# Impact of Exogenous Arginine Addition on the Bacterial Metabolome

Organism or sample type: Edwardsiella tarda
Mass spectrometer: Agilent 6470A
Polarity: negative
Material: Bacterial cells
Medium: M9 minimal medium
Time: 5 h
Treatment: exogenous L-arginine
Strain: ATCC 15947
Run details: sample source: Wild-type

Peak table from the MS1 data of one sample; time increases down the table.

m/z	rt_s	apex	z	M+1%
166.901	88	4.8e5	-	-
220.939	88	4.5e5	-	-
206.944	88	4.4e5	-	-
166.904	88	4.2e5	-	-
201.940	88	4.1e5	-	-
351.867	88	4.0e5	-	-
271.923	88	3.9e5	-	-
134.963	88	3.8e5	-	-
159.985	88	3.6e5	-	-
164.977	88	3.4e5	-	-
333.894	88	3.4e5	-	-
191.935	88	3.4e5	-	-
199.873	89	2.6e6	-	-
209.902	89	2.2e6	-	-
215.936	89	2.0e6	-	-
336.858	89	2.0e6	-	-
157.930	89	2.0e6	-	-
201.870	89	1.6e6	-	-
116.920	89	1.1e6	-	-
365.861	89	1.1e6	-	-
394.863	89	7.5e5	-	-
367.861	89	7.0e5	-	-
175.940	89	7.0e5	-	-
320.863	89	5.4e5	-	-
178.928	89	5.0e5	-	-
332.864	89	3.8e5	-	-
222.939	89	3.4e5	-	-
542.069	89	1.4e6	1	19
233.930	90	3.1e6	-	-
112.998	90	8.8e5	-	-
116.034	90	6.5e5	-	-
190.977	90	4.4e5	-	-
181.896	92	5.8e5	-	-
130.943	93	1.8e6	-	-
240.910	94	5.3e5	-	-
262.851	94	5.4e5	-	-
233.855	94	4.4e5	-	-
257.913	95	1.8e6	-	-
211.917	95	5.5e5	-	-
311.833	95	6.8e5	1	28
136.890	97	1.2e6	-	-
150.041	97	4.0e5	-	-
165.893	97	9.9e5	-	-
163.896	98	3.0e6	-	-
100.932	98	2.3e6	-	-
304.947	98	8.4e5	-	-
116.905	98	8.4e5	-	-
129.935	98	5.2e5	-	-
116.920	98	1.7e6	-	-
145.930	98	1.1e6	1	10
113.925	98	6.3e5	-	-
117.918	98	4.3e5	-	-
145.922	100	6.9e5	-	-
174.925	100	6.8e5	-	-
100.925	100	3.7e5	-	-
132.922	100	2.8e6	-	-
189.869	100	9.5e5	-	-
116.920	101	1.7e6	-	-
135.893	101	4.3e5	-	-
219.862	101	6.4e5	-	-
187.873	102	1.2e6	-	-
133.922	102	3.3e5	-	-
208.931	103	3.8e5	-	-
183.912	103	1.1e6	-	-
118.931	103	5.3e5	-	-
135.028	105	4.2e5	-	-
241.882	106	7.2e5	-	-
113.344	106	5.2e5	-	-
164.946	106	5.2e5	-	-
211.907	106	4.2e5	-	-
207.937	106	3.5e5	-	-
112.628	106	3.4e5	-	-
213.918	106	1.9e6	-	-
275.918	106	1.6e6	-	-
285.852	106	1.5e6	-	-
210.883	106	1.0e6	-	-
371.900	106	7.6e5	-	-
351.843	106	7.2e5	-	-
333.877	106	7.1e5	-	-
154.973	106	6.9e5	-	-
152.977	106	6.7e5	-	-
233.881	106	6.0e5	-	-
212.881	106	5.7e5	-	-
259.856	106	5.7e5	-	-
326.903	106	5.0e5	-	-
343.905	106	4.8e5	-	-
286.908	106	4.8e5	-	-
267.886	106	4.7e5	-	-
333.838	106	4.7e5	-	-
335.835	106	3.3e5	-	-
283.855	107	2.3e6	-	-
241.913	107	2.3e6	-	-
309.901	107	1.9e6	1	13
197.962	107	1.0e6	-	-
265.889	107	9.9e5	-	-
158.990	107	8.9e5	-	-
293.884	107	8.6e5	-	-
384.935	107	3.9e5	-	-
361.872	107	3.7e5	-	-
212.910	107	2.7e6	-	-
